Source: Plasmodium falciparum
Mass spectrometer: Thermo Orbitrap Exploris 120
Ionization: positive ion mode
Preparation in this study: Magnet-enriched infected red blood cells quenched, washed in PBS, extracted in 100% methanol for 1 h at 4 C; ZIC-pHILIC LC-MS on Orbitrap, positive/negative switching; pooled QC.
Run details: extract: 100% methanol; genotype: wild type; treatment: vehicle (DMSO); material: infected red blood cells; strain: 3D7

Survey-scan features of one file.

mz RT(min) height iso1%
782.603 4.27 4.4e5 -
288.093 4.27 3.4e5 -
765.610 4.28 1.1e6 -
82.953 4.28 9.9e5 -
705.590 4.28 7.9e5 -
95.060 4.28 6.3e5 -
761.518 4.28 4.0e5 -
780.590 4.30 2.0e6 -
761.635 4.30 8.7e5 -
194.117 4.30 3.3e5 -
174.128 4.30 2.8e5 -
817.652 4.31 1.2e6 -
118.123 4.31 7.1e5 -
778.623 4.31 3.2e5 -
190.107 4.31 2.7e5 -
802.632 4.33 2.2e6 -
87.177 4.33 6.4e5 -
782.605 4.33 5.8e5 -
759.224 4.33 4.2e5 -
389.812 4.33 3.3e5 -
745.622 4.33 2.7e5 -
81.045 4.34 1.9e6 -
84.286 4.34 1.3e6 -
646.614 4.34 1.2e6 -
84.846 4.34 8.5e5 -
650.635 4.34 6.1e5 -
621.601 4.34 3.1e5 -
189.123 4.34 3.0e5 -
662.572 4.36 1.6e6 -
630.618 4.36 9.9e5 -
688.587 4.36 9.8e5 -
754.571 4.36 8.1e5 -
162.149 4.36 5.1e5 -
734.535 4.36 4.0e5 -
114.066 4.36 2.8e5 -
890.817 4.36 2.5e5 -
84.734 4.37 1.8e6 -
87.848 4.37 1.0e6 -
339.289 4.37 7.7e5 -
789.571 4.37 7.4e5 -
568.566 4.37 6.2e5 -
760.500 4.37 4.8e5 -
222.113 4.37 4.5e5 -
626.572 4.37 4.1e5 41
760.682 4.37 3.4e5 -
70.953 4.37 2.9e5 -
684.557 4.37 2.8e5 -
788.527 4.37 2.5e5 -
788.692 4.37 2.3e5 -
904.590 4.37 2.2e5 -
601.519 4.37 2.2e5 -
279.093 4.37 2.2e5 -
664.589 4.39 8.1e5 -
239.139 4.39 3.8e5 -
613.183 4.39 3.4e5 -
168.123 4.39 3.1e5 -
145.097 4.39 2.6e5 -
761.530 4.40 4.1e5 -
187.126 4.40 2.6e5 -
774.637 4.42 7.9e5 45
748.620 4.45 1.3e6 -
665.591 4.45 4.2e5 -
815.564 4.45 3.1e5 -
90.091 4.47 1.9e6 -
676.660 4.48 4.6e5 50
699.257 4.48 2.7e5 -
1002.774 4.50 2.9e5 -
100.076 4.50 2.4e5 -
131.118 4.51 3.5e5 -
634.650 4.51 2.9e5 -
368.425 4.51 2.4e5 -
815.638 4.53 9.6e5 -
674.645 4.53 3.3e5 -
865.579 4.53 2.5e5 -
81.045 4.54 2.2e6 -
788.567 4.54 1.2e6 -
783.608 4.54 2.8e5 -
288.093 4.54 2.4e5 -
622.614 4.56 7.1e5 -
790.679 4.56 3.2e5 -
702.563 4.56 2.4e5 -
754.575 4.57 6.2e5 -
647.617 4.57 6.1e5 -
803.636 4.59 1.4e6 -
781.594 4.59 9.9e5 -
314.280 4.59 7.3e5 -
1030.805 4.59 6.8e5 67
417.198 4.59 4.7e5 -
215.139 4.59 4.6e5 -
650.646 4.60 1.2e6 -
631.622 4.62 5.1e5 -
623.617 4.62 3.8e5 -
90.410 4.63 1.7e6 -
82.953 4.63 9.0e5 -
818.664 4.63 7.4e5 -
1005.793 4.63 4.4e5 -
775.641 4.63 3.6e5 -
749.624 4.65 7.1e5 24
738.582 4.65 2.6e5 -
774.658 4.65 2.3e5 -
603.535 4.66 7.4e5 31
90.745 4.66 3.6e5 -
183.160 4.66 2.8e5 -
788.567 4.68 1.1e6 -
1004.790 4.68 7.0e5 -
760.526 4.68 5.8e5 59
789.580 4.68 3.7e5 -
820.738 4.68 3.2e5 -
234.077 4.68 2.9e5 -
677.664 4.68 2.6e5 -
788.527 4.68 2.2e5 -
761.552 4.71 4.3e5 -
1032.819 4.74 4.4e5 -
313.274 4.74 2.3e5 -
1028.789 4.77 3.7e5 -
428.276 4.77 2.8e5 -
651.649 4.79 4.9e5 -
944.771 4.79 4.2e5 -
819.666 4.79 4.1e5 -
213.123 4.80 2.4e5 -
368.425 4.80 2.3e5 -
214.099 4.80 2.2e5 -
788.597 4.82 1.9e6 -
185.128 4.82 7.1e5 -
804.639 4.82 4.0e5 -
606.554 4.82 3.8e5 -
893.743 4.82 2.3e5 -
720.551 4.83 1.6e6 -
759.610 4.83 3.1e5 -
187.126 4.83 2.3e5 -
1033.823 4.86 2.7e5 -
861.773 4.86 2.2e5 -
279.093 4.89 2.3e5 -
788.567 4.92 7.5e5 -
687.201 4.92 2.6e5 -
314.220 4.92 2.3e5 -
74.096 4.94 7.3e5 -
760.501 4.94 2.2e5 -
132.102 4.95 3.0e5 -
625.237 4.95 2.4e5 -
889.805 4.97 3.2e5 -
650.634 4.97 3.2e5 -
90.091 4.98 1.8e6 -
895.757 4.98 7.7e5 -
906.841 4.98 2.4e5 -
885.774 4.98 2.3e5 -
921.774 5.00 8.7e5 -
259.202 5.07 6.7e5 -
705.590 5.09 6.4e5 -
538.519 5.09 2.2e5 -
870.754 5.10 1.8e6 -
947.790 5.12 5.9e5 -
923.789 5.14 1.6e6 -
952.830 5.14 5.3e5 -
886.785 5.14 4.5e5 -
300.278 5.14 3.0e5 -
929.835 5.14 2.4e5 -
821.742 5.14 2.3e5 -
882.607 5.15 1.1e6 -
905.835 5.15 7.0e5 -
822.755 5.15 6.6e5 -
918.755 5.15 5.3e5 -
860.770 5.15 4.3e5 -
945.774 5.15 2.8e5 -
873.773 5.17 2.0e6 -
946.786 5.17 7.2e5 -
864.800 5.17 3.0e5 -
848.770 5.18 2.1e6 -
926.816 5.18 1.4e6 -
910.786 5.18 3.0e5 -
865.580 5.18 3.0e5 -
911.789 5.18 2.8e5 -
855.579 5.18 2.2e5 -
720.554 5.20 1.5e6 -
851.790 5.20 1.3e6 -
760.621 5.20 6.3e5 -
868.738 5.20 5.0e5 52
314.220 5.20 3.9e5 -
892.739 5.20 3.3e5 -
634.650 5.20 2.3e5 -
184.144 5.20 2.2e5 -
894.755 5.21 1.3e6 -
847.759 5.21 5.5e5 -
428.276 5.21 2.6e5 -
970.786 5.23 2.6e5 -
928.828 5.24 4.1e5 -
90.091 5.27 1.7e6 -
368.425 5.27 2.3e5 -
903.821 5.29 2.0e6 58
878.810 5.29 1.4e6 30
849.774 5.29 1.3e6 -
871.758 5.29 1.2e6 -
927.821 5.29 8.5e5 -
820.738 5.29 3.5e5 -
884.770 5.29 3.5e5 -
974.816 5.29 2.4e5 -
90.746 5.30 5.3e5 -
919.758 5.30 2.9e5 -
761.552 5.30 2.8e5 -
846.755 5.32 1.0e6 -
888.801 5.32 5.0e5 -
953.835 5.32 3.4e5 -
887.790 5.32 2.5e5 -
920.770 5.33 1.2e6 -
863.790 5.33 4.2e5 -
972.801 5.33 3.7e5 91
80.025 5.33 2.9e5 -
836.543 5.35 1.1e6 -
948.801 5.35 9.6e5 67
951.821 5.35 7.1e5 -
788.568 5.35 4.3e5 -
84.846 5.35 4.0e5 -
823.758 5.36 4.5e5 -
836.771 5.36 2.7e5 -
97.423 5.36 2.3e5 -
705.590 5.38 8.3e5 -
890.817 5.39 4.2e5 -
912.801 5.39 2.8e5 -
883.611 5.41 5.3e5 -
845.740 5.43 3.7e5 -
925.805 5.44 2.0e6 -
950.817 5.44 9.5e5 -
862.787 5.46 5.9e5 -
99.055 5.46 2.2e5 -
810.529 5.47 7.1e5 60
839.563 5.47 5.7e5 -
813.547 5.49 1.6e6 -
100.112 5.49 5.3e5 -
884.612 5.50 2.3e5 -
102.128 5.50 2.2e5 -
146.980 5.52 1.1e6 -
233.915 5.52 9.2e5 -
837.547 5.52 6.0e5 -
401.248 5.52 3.8e5 -
147.113 5.52 2.2e5 -
838.560 5.53 1.0e6 -
81.017 5.55 4.5e5 -
852.792 5.58 4.0e5 -
88.076 5.62 9.4e5 -
384.221 5.62 2.7e5 -
171.149 5.64 7.1e5 -
87.401 5.65 7.1e5 -
760.549 5.65 4.4e5 -
87.519 5.67 5.4e5 -
123.055 5.67 5.2e5 -
228.196 5.67 3.7e5 -
699.257 5.67 2.4e5 -
762.529 5.70 1.3e6 -
814.559 5.70 7.9e5 -
383.218 5.71 1.0e6 -
365.207 5.71 6.8e5 -
854.575 5.71 4.3e5 -
199.180 5.71 4.2e5 -
414.260 5.71 3.7e5 -
891.821 5.71 2.5e5 -
145.134 5.71 2.2e5 -
789.548 5.73 1.2e6 -
786.529 5.73 6.1e5 -
784.513 5.73 3.2e5 -
841.577 5.73 3.2e5 -
276.196 5.74 1.5e6 20
776.614 5.74 8.9e5 -
87.401 5.74 7.3e5 -
81.731 5.74 5.3e5 -
815.564 5.74 3.6e5 -
400.244 5.76 1.3e6 -
235.913 5.76 8.1e5 -
243.207 5.76 3.4e5 -
257.150 5.77 6.2e5 -
131.162 5.77 4.8e5 -
241.155 5.77 4.2e5 -
278.211 5.77 2.4e5 -
904.590 5.77 2.1e5 -
763.532 5.79 5.7e5 -
314.220 5.80 2.6e5 -
760.221 5.82 3.1e5 -
90.746 5.83 7.5e5 -
792.568 5.83 6.5e5 -
87.401 5.83 6.3e5 -
787.531 5.83 3.5e5 -
79.029 5.83 2.9e5 -
279.093 5.85 2.9e5 -
498.341 5.85 2.4e5 -
87.841 5.85 2.2e5 -
706.595 5.88 7.3e5 -
87.401 5.90 6.6e5 -
537.166 5.91 5.1e5 -
313.176 5.91 3.8e5 -
809.653 5.91 2.5e5 -
193.134 5.91 2.4e5 -
707.598 5.99 2.9e5 -
215.175 6.03 9.2e5 -
87.519 6.03 8.7e5 -
786.655 6.05 1.8e6 -
402.268 6.05 1.7e6 -
393.311 6.05 7.4e5 -
628.437 6.05 3.6e5 -
344.228 6.05 3.5e5 -
703.615 6.05 3.1e5 -
192.138 6.05 2.8e5 -
758.625 6.06 3.0e5 -
564.359 6.06 2.7e5 -
114.066 6.06 2.6e5 -
238.144 6.06 2.4e5 -
729.591 6.08 1.6e6 41
734.625 6.08 7.1e5 -
619.479 6.08 5.9e5 -
520.333 6.08 2.8e5 -
209.165 6.08 2.4e5 -
829.716 6.09 1.2e6 56
87.519 6.09 9.9e5 -
627.433 6.09 9.7e5 -
207.124 6.09 9.4e5 -
369.384 6.09 7.1e5 24
814.635 6.09 5.6e5 -
87.631 6.09 4.4e5 -
432.280 6.09 4.2e5 -
81.290 6.09 3.9e5 -
476.307 6.09 3.5e5 -
187.126 6.09 3.3e5 -
229.191 6.09 3.1e5 -
438.379 6.09 3.1e5 -
208.170 6.09 2.5e5 -
90.857 6.09 2.4e5 -
75.502 6.11 2.3e6 -
90.634 6.11 2.1e6 -
843.732 6.11 1.8e6 55
717.591 6.11 1.7e6 48
799.669 6.11 1.6e6 44
90.522 6.11 1.4e6 -
827.700 6.11 1.2e6 55
78.287 6.11 1.2e6 -
536.166 6.11 1.1e6 -
90.746 6.11 1.1e6 -
243.170 6.11 6.8e5 -
757.622 6.11 6.3e5 -
114.091 6.11 5.5e5 -
831.695 6.11 5.1e5 59
225.196 6.11 4.1e5 -
256.176 6.11 3.9e5 -
745.623 6.11 3.3e5 -
386.265 6.11 2.6e5 -
733.623 6.12 1.7e6 -
239.149 6.12 1.3e6 -
839.700 6.12 1.2e6 55
773.654 6.12 7.3e5 46
862.625 6.12 7.1e5 -
74.060 6.12 5.7e5 -
174.128 6.12 4.3e5 -
80.037 6.12 4.1e5 -
182.009 6.12 3.0e5 -
195.123 6.14 1.5e6 -
441.344 6.14 1.2e6 30
611.185 6.14 1.1e6 -
230.248 6.14 8.7e5 -
538.386 6.14 3.3e5 -
671.091 6.15 7.4e5 -
424.342 6.15 6.9e5 -
680.430 6.17 1.9e6 -
202.217 6.17 1.5e6 -
640.905 6.17 1.1e6 -
508.377 6.17 9.8e5 -
758.224 6.17 9.6e5 -
494.360 6.17 8.6e5 -
684.933 6.17 8.5e5 -
654.214 6.17 7.3e5 -
663.020 6.18 2.2e6 -
636.402 6.18 2.1e6 -
666.086 6.18 2.1e6 -
522.356 6.18 1.8e6 28
491.299 6.18 1.7e6 -
658.515 6.18 1.6e6 -
510.392 6.18 1.5e6 -
667.421 6.18 1.5e6 -
670.979 6.18 1.4e6 -
729.792 6.18 1.2e6 -
113.337 6.18 1.1e6 -
734.349 6.18 1.0e6 -
744.356 6.18 8.6e5 -
769.106 6.18 8.2e5 -
783.489 6.18 8.0e5 -
113.336 6.18 7.3e5 -
680.874 6.18 6.6e5 -
467.324 6.18 5.7e5 -
665.976 6.18 5.6e5 -
209.165 6.20 2.3e6 -
680.628 6.20 2.3e6 -
228.173 6.20 1.9e6 -
343.296 6.20 1.7e6 -
77.394 6.20 1.7e6 -
636.503 6.20 1.7e6 -
658.415 6.20 1.7e6 -
482.360 6.20 1.6e6 -
247.167 6.20 1.5e6 -
435.332 6.20 1.5e6 -
662.919 6.20 1.4e6 -
482.325 6.20 1.2e6 -
239.139 6.20 1.2e6 -
231.170 6.20 1.2e6 -
700.440 6.20 1.1e6 -
